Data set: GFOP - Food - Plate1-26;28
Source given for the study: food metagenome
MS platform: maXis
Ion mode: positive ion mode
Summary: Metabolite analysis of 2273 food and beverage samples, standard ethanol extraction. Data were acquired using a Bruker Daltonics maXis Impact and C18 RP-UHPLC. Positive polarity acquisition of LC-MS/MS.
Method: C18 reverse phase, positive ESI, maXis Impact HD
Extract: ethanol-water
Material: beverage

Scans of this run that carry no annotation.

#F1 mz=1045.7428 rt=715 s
MZ=89.062|INT=5
MZ=133.086|INT=10
MZ=195.124|INT=7
MZ=245.227|INT=12
MZ=263.236|INT=16
MZ=307.263|INT=100
MZ=308.266|INT=22
MZ=877.498|INT=11
MZ=878.494|INT=6
MZ=1045.748|INT=64

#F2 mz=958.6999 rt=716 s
MZ=109.102|INT=4
MZ=133.084|INT=8
MZ=177.114|INT=5
MZ=245.228|INT=10
MZ=263.235|INT=12
MZ=307.263|INT=100
MZ=308.268|INT=25
MZ=309.277|INT=6
MZ=701.385|INT=5
MZ=958.699|INT=69

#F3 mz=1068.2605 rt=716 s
MZ=133.085|INT=7
MZ=263.236|INT=17
MZ=307.262|INT=64
MZ=308.267|INT=15
MZ=309.274|INT=7
MZ=311.293|INT=9
MZ=921.525|INT=10
MZ=1064.398|INT=7
MZ=1064.731|INT=8
MZ=1068.258|INT=100

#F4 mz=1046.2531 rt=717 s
MZ=133.087|INT=9
MZ=166.091|INT=7
MZ=177.112|INT=10
MZ=245.228|INT=13
MZ=263.236|INT=17
MZ=307.263|INT=100
MZ=308.270|INT=21
MZ=309.274|INT=7
MZ=877.500|INT=13
MZ=1046.246|INT=85

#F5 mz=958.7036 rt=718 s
MZ=133.086|INT=6
MZ=245.224|INT=7
MZ=263.237|INT=19
MZ=264.241|INT=6
MZ=307.264|INT=100
MZ=308.267|INT=28
MZ=309.274|INT=8
MZ=701.391|INT=4
MZ=817.570|INT=5
MZ=958.699|INT=81

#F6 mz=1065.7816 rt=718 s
MZ=133.086|INT=12
MZ=245.228|INT=10
MZ=263.237|INT=15
MZ=307.263|INT=100
MZ=308.267|INT=23
MZ=311.297|INT=11
MZ=921.516|INT=15
MZ=922.530|INT=8
MZ=1063.721|INT=9
MZ=1064.060|INT=15

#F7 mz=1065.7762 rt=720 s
MZ=133.085|INT=9
MZ=263.237|INT=17
MZ=307.265|INT=100
MZ=308.266|INT=21
MZ=311.295|INT=8
MZ=614.392|INT=7
MZ=921.525|INT=12
MZ=922.530|INT=6
MZ=1063.737|INT=7
MZ=1064.062|INT=18

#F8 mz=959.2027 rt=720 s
MZ=133.086|INT=5
MZ=245.228|INT=8
MZ=263.237|INT=18
MZ=307.263|INT=100
MZ=308.268|INT=18
MZ=309.273|INT=10
MZ=818.085|INT=7
MZ=818.576|INT=4
MZ=957.689|INT=34
MZ=959.203|INT=82

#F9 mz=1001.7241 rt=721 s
MZ=133.085|INT=9
MZ=177.110|INT=5
MZ=245.226|INT=9
MZ=263.237|INT=17
MZ=307.263|INT=100
MZ=308.269|INT=22
MZ=311.292|INT=8
MZ=745.418|INT=7
MZ=865.633|INT=5
MZ=1001.716|INT=40

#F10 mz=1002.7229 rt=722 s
MZ=133.088|INT=12
MZ=239.149|INT=6
MZ=245.227|INT=8
MZ=263.236|INT=15
MZ=264.240|INT=7
MZ=307.263|INT=100
MZ=308.268|INT=22
MZ=327.201|INT=6
MZ=745.411|INT=8
MZ=1002.722|INT=37

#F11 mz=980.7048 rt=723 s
MZ=245.228|INT=17
MZ=263.234|INT=18
MZ=307.263|INT=100
MZ=308.267|INT=22
MZ=309.280|INT=8
MZ=701.400|INT=11
MZ=745.428|INT=9
MZ=976.680|INT=8
MZ=977.003|INT=9
MZ=980.704|INT=59

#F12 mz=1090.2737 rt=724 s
MZ=133.085|INT=6
MZ=188.104|INT=6
MZ=245.226|INT=11
MZ=263.236|INT=16
MZ=307.264|INT=59
MZ=308.266|INT=16
MZ=309.278|INT=5
MZ=965.550|INT=10
MZ=966.555|INT=5
MZ=1090.272|INT=100

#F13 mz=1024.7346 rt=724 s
MZ=133.086|INT=11
MZ=177.112|INT=15
MZ=245.228|INT=9
MZ=263.235|INT=24
MZ=307.262|INT=100
MZ=308.267|INT=18
MZ=1020.706|INT=20
MZ=1021.043|INT=14
MZ=1021.378|INT=10
MZ=1024.735|INT=69

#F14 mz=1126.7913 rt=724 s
MZ=133.087|INT=20
MZ=263.235|INT=23
MZ=307.263|INT=100
MZ=308.268|INT=16
MZ=309.275|INT=12
MZ=1122.759|INT=13
MZ=1123.105|INT=12
MZ=1123.423|INT=10
MZ=1123.784|INT=13
MZ=1126.791|INT=59

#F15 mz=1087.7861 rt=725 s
MZ=133.087|INT=16
MZ=245.224|INT=15
MZ=263.238|INT=20
MZ=307.263|INT=100
MZ=308.267|INT=22
MZ=636.908|INT=10
MZ=965.554|INT=18
MZ=1083.778|INT=14
MZ=1084.777|INT=13
MZ=1085.279|INT=9

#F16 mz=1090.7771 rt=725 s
MZ=133.087|INT=9
MZ=177.113|INT=7
MZ=245.226|INT=8
MZ=263.237|INT=21
MZ=307.262|INT=82
MZ=308.268|INT=19
MZ=309.276|INT=8
MZ=965.545|INT=13
MZ=966.543|INT=6
MZ=1090.776|INT=100

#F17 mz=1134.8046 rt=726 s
MZ=89.061|INT=7
MZ=133.085|INT=7
MZ=245.228|INT=11
MZ=263.234|INT=16
MZ=307.263|INT=100
MZ=308.264|INT=19
MZ=309.275|INT=10
MZ=325.273|INT=7
MZ=1053.611|INT=7
MZ=1134.799|INT=83

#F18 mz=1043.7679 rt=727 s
MZ=133.086|INT=12
MZ=177.112|INT=9
MZ=245.228|INT=13
MZ=263.236|INT=19
MZ=307.264|INT=100
MZ=308.265|INT=22
MZ=309.272|INT=6
MZ=592.379|INT=8
MZ=603.378|INT=5
MZ=877.494|INT=10

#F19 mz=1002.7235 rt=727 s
MZ=133.085|INT=10
MZ=177.113|INT=7
MZ=239.150|INT=8
MZ=245.226|INT=11
MZ=263.239|INT=20
MZ=307.263|INT=100
MZ=308.267|INT=22
MZ=745.420|INT=8
MZ=999.704|INT=6
MZ=1002.723|INT=44

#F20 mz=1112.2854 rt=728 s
MZ=133.086|INT=9
MZ=177.112|INT=6
MZ=263.237|INT=18
MZ=307.263|INT=84
MZ=308.268|INT=16
MZ=309.276|INT=10
MZ=1009.581|INT=9
MZ=1108.413|INT=7
MZ=1108.765|INT=10
MZ=1112.284|INT=100

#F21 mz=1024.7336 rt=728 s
MZ=133.088|INT=14
MZ=195.125|INT=10
MZ=263.238|INT=10
MZ=307.264|INT=100
MZ=308.265|INT=21
MZ=833.467|INT=10
MZ=1020.377|INT=9
MZ=1020.691|INT=17
MZ=1021.043|INT=24
MZ=1024.737|INT=92

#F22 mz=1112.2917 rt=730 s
MZ=133.086|INT=9
MZ=177.111|INT=6
MZ=263.237|INT=12
MZ=307.264|INT=75
MZ=308.265|INT=19
MZ=309.278|INT=7
MZ=1009.575|INT=8
MZ=1108.427|INT=9
MZ=1108.767|INT=6
MZ=1112.287|INT=100

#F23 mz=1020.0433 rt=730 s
MZ=133.087|INT=11
MZ=195.123|INT=5
MZ=245.226|INT=10
MZ=263.238|INT=22
MZ=283.178|INT=7
MZ=307.264|INT=100
MZ=308.268|INT=20
MZ=309.276|INT=5
MZ=833.477|INT=6
MZ=1020.038|INT=40

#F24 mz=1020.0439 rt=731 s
MZ=133.086|INT=16
MZ=177.115|INT=6
MZ=195.123|INT=8
MZ=239.150|INT=6
MZ=245.229|INT=10
MZ=263.236|INT=14
MZ=307.264|INT=100
MZ=308.266|INT=27
MZ=1016.736|INT=7
MZ=1020.036|INT=49

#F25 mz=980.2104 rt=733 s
MZ=133.087|INT=10
MZ=245.226|INT=9
MZ=263.237|INT=10
MZ=307.264|INT=100
MZ=308.267|INT=25
MZ=701.399|INT=9
MZ=976.349|INT=14
MZ=976.676|INT=13
MZ=977.008|INT=8
MZ=980.204|INT=56

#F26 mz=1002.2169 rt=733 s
MZ=133.086|INT=13
MZ=177.112|INT=6
MZ=195.122|INT=5
MZ=245.225|INT=9
MZ=263.236|INT=14
MZ=307.262|INT=100
MZ=308.267|INT=28
MZ=309.271|INT=7
MZ=311.292|INT=5
MZ=1002.216|INT=33

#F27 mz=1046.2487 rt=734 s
MZ=133.086|INT=8
MZ=245.225|INT=6
MZ=263.238|INT=15
MZ=307.264|INT=57
MZ=308.266|INT=12
MZ=309.276|INT=5
MZ=603.869|INT=4
MZ=877.498|INT=10
MZ=878.503|INT=7
MZ=1046.246|INT=100

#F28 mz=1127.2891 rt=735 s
MZ=133.086|INT=10
MZ=263.236|INT=14
MZ=307.264|INT=95
MZ=308.267|INT=24
MZ=309.280|INT=6
MZ=1123.097|INT=10
MZ=1123.437|INT=8
MZ=1123.757|INT=9
MZ=1124.796|INT=7
MZ=1127.291|INT=100

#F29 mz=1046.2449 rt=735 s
MZ=133.085|INT=7
MZ=245.227|INT=9
MZ=263.237|INT=14
MZ=307.263|INT=64
MZ=308.269|INT=15
MZ=311.292|INT=6
MZ=603.372|INT=5
MZ=877.494|INT=13
MZ=878.501|INT=5
MZ=1046.246|INT=100

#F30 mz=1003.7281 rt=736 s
MZ=133.087|INT=20
MZ=245.227|INT=8
MZ=263.239|INT=13
MZ=307.263|INT=100
MZ=308.267|INT=25
MZ=309.278|INT=9
MZ=311.297|INT=7
MZ=1001.726|INT=43
MZ=1002.224|INT=53
MZ=1003.729|INT=38
